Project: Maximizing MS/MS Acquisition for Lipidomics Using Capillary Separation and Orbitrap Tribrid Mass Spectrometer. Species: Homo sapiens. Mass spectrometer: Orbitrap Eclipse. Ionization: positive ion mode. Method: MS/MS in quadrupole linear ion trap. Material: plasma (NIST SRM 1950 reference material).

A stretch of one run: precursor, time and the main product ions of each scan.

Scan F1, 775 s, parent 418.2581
m/z,int
81.0590,39
99.0271,34
102.0680,38
119.0191,999
121.0780,362
129.0081,37
132.9990,86
135.0700,133
135.9351,44
137.1311,31
142.0011,240
191.0411,162
209.0591,76
277.1770,47
331.1371,72
347.0720,40
383.2950,31

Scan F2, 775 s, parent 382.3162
m/z,int
56.9400,340
58.9891,999
81.0871,107
83.9811,71
85.0170,91
86.9130,72
95.0940,270
99.0871,75
117.1100,82
137.9620,78
173.0310,178
201.8930,129
213.1040,77
214.0741,215
240.8150,82
329.3370,96
364.3351,181
365.1960,172

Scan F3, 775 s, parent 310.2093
m/z,int
56.9570,432
58.9041,562
59.9470,131
69.0870,139
84.9760,301
85.8991,141
97.0381,136
101.0580,999
115.1511,523
116.0770,149
123.0601,225
149.1500,161
176.0221,164
222.0190,397
247.0610,252
249.9801,161
265.1711,487
292.2480,179

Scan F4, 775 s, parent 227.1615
m/z,int
54.9451,999
57.0390,48
69.0331,47
72.9710,198
81.0281,37
83.0400,520
107.0491,44
109.0670,41
121.0461,49
123.1261,44
135.1200,38
209.0901,63

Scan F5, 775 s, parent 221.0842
m/z,int
57.0120,89
73.0161,249
74.9710,91
81.0390,48
91.0780,237
93.0080,112
95.1170,63
105.0331,101
121.0150,65
123.0640,48
145.0780,89
149.0690,999
167.0961,73
177.0560,106
181.0410,53
195.0730,71
205.1691,92
208.9900,98

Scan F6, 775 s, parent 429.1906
m/z,int
72.9990,68
90.9921,73
99.0291,205
111.0030,31
119.0701,705
123.0470,35
133.1080,999
135.1201,50
149.0410,123
166.9800,44
203.0601,95
204.0510,73
205.1151,57
208.8790,59
340.9320,66
358.9601,315

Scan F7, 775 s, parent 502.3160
m/z,int
88.0790,999
102.0110,40
119.0380,311
121.0740,30
133.0081,32
135.1220,59

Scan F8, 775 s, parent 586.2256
m/z,int
87.0500,38
89.0860,76
123.0470,38
133.0770,118
283.2490,35
371.2580,61
451.0710,230
452.2281,999

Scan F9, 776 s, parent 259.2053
m/z,int
56.9840,517
69.0031,451
99.0300,433
101.1060,535
120.9990,472
129.0331,585
147.1290,705
157.0850,624
158.9590,849
161.0390,785
173.1910,694
175.0640,773
189.1671,999
199.1410,830
203.0901,477
213.2571,463
217.2401,473
241.2290,833

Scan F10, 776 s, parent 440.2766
m/z,int
56.9331,123
59.0240,110
71.0320,125
81.0371,105
85.0430,141
89.0530,481
104.0550,792
119.0780,743
119.9670,215
120.9520,112
133.0700,598
164.2111,116
177.0771,220
183.9600,999
283.1870,226
422.0771,171
422.4230,109
423.3770,211

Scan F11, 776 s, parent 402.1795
m/z,int
149.0040,492
165.0210,361
222.0460,404
223.0760,499
224.2391,320
224.9891,380
226.0661,599
226.9890,614
227.9220,549
241.0321,490
242.1581,303
298.1431,999
301.8970,321
331.0100,307
332.1440,376
345.1070,501
363.0820,304
387.2600,691

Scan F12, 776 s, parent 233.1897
m/z,int
56.9210,999
59.0220,350
69.0130,488
93.1131,574
95.0380,849
97.0140,368
105.0300,604
121.1470,768
131.0210,356
133.0341,573
135.0810,367
158.9951,834
163.1691,586
173.1540,540
177.0081,544
187.0251,491
204.9761,485
215.2331,773
